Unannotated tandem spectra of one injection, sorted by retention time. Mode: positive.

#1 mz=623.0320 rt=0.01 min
pico m/z 289.927, int. 51
pico m/z 331.939, int. 73
pico m/z 351.947, int. 57
pico m/z 393.961, int. 137
pico m/z 413.968, int. 97
pico m/z 415.964, int. 105
pico m/z 455.981, int. 137
pico m/z 457.978, int. 38
pico m/z 475.987, int. 176
pico m/z 477.983, int. 300
pico m/z 540.003, int. 818
pico m/z 541.007, int. 95
pico m/z 558.013, int. 291
pico m/z 623.032, int. 999

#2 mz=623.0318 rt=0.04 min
pico m/z 289.926, int. 48
pico m/z 331.942, int. 82
pico m/z 351.947, int. 56
pico m/z 393.961, int. 164
pico m/z 413.969, int. 108
pico m/z 415.964, int. 117
pico m/z 455.981, int. 156
pico m/z 457.976, int. 47
pico m/z 475.989, int. 180
pico m/z 477.984, int. 310
pico m/z 540.003, int. 828
pico m/z 541.006, int. 82
pico m/z 558.014, int. 301
pico m/z 623.032, int. 999

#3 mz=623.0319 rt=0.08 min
pico m/z 289.925, int. 45
pico m/z 331.941, int. 68
pico m/z 351.947, int. 54
pico m/z 393.961, int. 167
pico m/z 413.969, int. 97
pico m/z 415.963, int. 119
pico m/z 455.980, int. 140
pico m/z 457.978, int. 46
pico m/z 475.988, int. 171
pico m/z 477.984, int. 276
pico m/z 540.003, int. 802
pico m/z 541.005, int. 75
pico m/z 558.015, int. 281
pico m/z 623.032, int. 999

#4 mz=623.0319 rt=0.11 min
pico m/z 289.927, int. 57
pico m/z 331.940, int. 89
pico m/z 351.949, int. 67
pico m/z 393.960, int. 157
pico m/z 413.968, int. 107
pico m/z 415.965, int. 123
pico m/z 455.980, int. 152
pico m/z 457.978, int. 56
pico m/z 475.988, int. 196
pico m/z 477.983, int. 299
pico m/z 540.003, int. 816
pico m/z 541.006, int. 98
pico m/z 558.014, int. 309
pico m/z 623.033, int. 999

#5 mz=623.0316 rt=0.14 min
pico m/z 289.926, int. 49
pico m/z 331.941, int. 67
pico m/z 351.948, int. 64
pico m/z 393.960, int. 154
pico m/z 413.967, int. 120
pico m/z 415.964, int. 110
pico m/z 455.981, int. 129
pico m/z 475.987, int. 177
pico m/z 477.984, int. 284
pico m/z 540.003, int. 821
pico m/z 541.006, int. 98
pico m/z 558.013, int. 280
pico m/z 559.015, int. 43
pico m/z 623.032, int. 999

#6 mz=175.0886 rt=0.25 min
pico m/z 70.014, int. 999
pico m/z 72.030, int. 44
pico m/z 97.028, int. 49
pico m/z 98.015, int. 62
pico m/z 116.030, int. 113
pico m/z 118.981, int. 122
pico m/z 120.978, int. 49
pico m/z 130.059, int. 90
pico m/z 136.993, int. 105

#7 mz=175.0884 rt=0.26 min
pico m/z 70.013, int. 999
pico m/z 71.017, int. 126
pico m/z 73.011, int. 97
pico m/z 80.898, int. 83
pico m/z 116.030, int. 91
pico m/z 118.979, int. 130
pico m/z 120.984, int. 97
pico m/z 130.060, int. 263
pico m/z 136.993, int. 195
pico m/z 148.996, int. 52
pico m/z 151.011, int. 79
pico m/z 152.982, int. 73
pico m/z 158.059, int. 96
pico m/z 175.091, int. 55

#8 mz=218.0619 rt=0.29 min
pico m/z 100.964, int. 470
pico m/z 118.979, int. 799
pico m/z 136.993, int. 999
pico m/z 137.994, int. 125
pico m/z 141.998, int. 144
pico m/z 154.989, int. 88
pico m/z 160.014, int. 95
pico m/z 160.983, int. 72
pico m/z 162.017, int. 105
pico m/z 163.966, int. 181
pico m/z 178.993, int. 121
pico m/z 179.010, int. 112
pico m/z 181.980, int. 145
pico m/z 197.003, int. 66

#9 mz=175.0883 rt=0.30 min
pico m/z 70.014, int. 999
pico m/z 72.030, int. 58
pico m/z 73.974, int. 39
pico m/z 100.964, int. 111
pico m/z 116.030, int. 108
pico m/z 118.978, int. 274
pico m/z 130.059, int. 302
pico m/z 131.061, int. 33
pico m/z 132.997, int. 44
pico m/z 136.992, int. 171
pico m/z 137.995, int. 57
pico m/z 138.992, int. 76
pico m/z 151.012, int. 87
pico m/z 175.088, int. 57

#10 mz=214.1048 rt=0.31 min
pico m/z 84.994, int. 205
pico m/z 86.049, int. 226
pico m/z 98.015, int. 336
pico m/z 100.965, int. 309
pico m/z 112.994, int. 117
pico m/z 118.979, int. 710
pico m/z 119.979, int. 94
pico m/z 127.048, int. 709
pico m/z 136.993, int. 523
pico m/z 155.049, int. 999
pico m/z 163.013, int. 84
pico m/z 186.069, int. 205
pico m/z 197.079, int. 84
pico m/z 204.081, int. 250

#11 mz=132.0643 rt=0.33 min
pico m/z 69.018, int. 106
pico m/z 73.014, int. 43
pico m/z 84.034, int. 73
pico m/z 86.049, int. 999
pico m/z 87.053, int. 123

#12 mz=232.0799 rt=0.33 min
pico m/z 86.049, int. 835
pico m/z 100.963, int. 579
pico m/z 118.979, int. 895
pico m/z 130.981, int. 183
pico m/z 136.993, int. 999
pico m/z 137.996, int. 202
pico m/z 144.999, int. 267
pico m/z 154.051, int. 176
pico m/z 160.012, int. 194
pico m/z 168.058, int. 197
pico m/z 184.015, int. 284
pico m/z 186.070, int. 505
pico m/z 204.081, int. 889
pico m/z 232.081, int. 348

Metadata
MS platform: impact HD
Study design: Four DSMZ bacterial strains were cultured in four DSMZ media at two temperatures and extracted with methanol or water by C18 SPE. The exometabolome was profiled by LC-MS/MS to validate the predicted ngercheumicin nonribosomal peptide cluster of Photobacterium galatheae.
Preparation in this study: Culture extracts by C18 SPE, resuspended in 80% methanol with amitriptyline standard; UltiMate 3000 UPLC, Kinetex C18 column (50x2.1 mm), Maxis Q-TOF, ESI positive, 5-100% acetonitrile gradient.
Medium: DSMZ medium 514
Extract: water
Run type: medium control
Setting: growth temperature 30 C
Dataset: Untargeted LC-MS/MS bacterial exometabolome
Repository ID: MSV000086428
